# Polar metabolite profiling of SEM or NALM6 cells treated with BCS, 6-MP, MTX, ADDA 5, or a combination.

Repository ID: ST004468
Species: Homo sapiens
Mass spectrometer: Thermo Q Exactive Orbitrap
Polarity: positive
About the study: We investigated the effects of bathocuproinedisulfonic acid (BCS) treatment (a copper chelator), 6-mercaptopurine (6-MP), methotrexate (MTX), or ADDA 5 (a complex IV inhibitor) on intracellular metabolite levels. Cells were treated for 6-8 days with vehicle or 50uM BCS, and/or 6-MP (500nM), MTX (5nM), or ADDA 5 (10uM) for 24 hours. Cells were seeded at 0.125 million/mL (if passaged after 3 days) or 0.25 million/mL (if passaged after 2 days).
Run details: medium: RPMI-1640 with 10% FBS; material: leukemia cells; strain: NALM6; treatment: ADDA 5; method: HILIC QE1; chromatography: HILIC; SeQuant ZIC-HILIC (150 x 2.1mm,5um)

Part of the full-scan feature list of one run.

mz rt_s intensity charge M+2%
344.058 795 7.4e6 1 3
118.086 795 4.4e6 - -
304.066 795 1.3e6 1 -
155.127 795 1.3e6 - -
137.103 795 1.2e6 - -
665.127 795 1.2e6 1 7
212.095 795 1.1e6 - -
360.032 795 1.1e6 1 6
367.134 795 8.4e5 1 -
98.071 808 1.2e6 - -
124.087 812 3.8e7 1 -
74.096 813 1.2e6 1 -
98.071 813 1.1e6 - -
175.119 825 1.3e7 - -
118.086 838 4.6e6 - -
175.119 840 2.6e7 1 -
185.127 840 1.2e7 1 -
136.061 840 9.8e5 - -
74.096 846 2.4e6 - -
75.055 846 8.5e5 - -
124.087 849 3.6e7 1 -
98.071 849 2.0e6 - -
99.079 849 1.3e6 - -
125.090 861 1.7e6 - -
124.087 879 1.1e7 1 -
175.119 879 3.4e6 - -
118.086 881 6.3e6 - -
124.087 890 1.2e7 1 -
175.119 894 1.9e6 - -
409.072 894 8.0e5 1 -
124.087 912 7.2e6 1 -
124.087 918 5.2e6 - -
118.086 921 6.0e6 - -
798.998 952 9.5e5 1 -
163.071 1005 2.5e6 - -
146.165 1014 2.8e6 - -
165.087 1037 2.9e6 - -
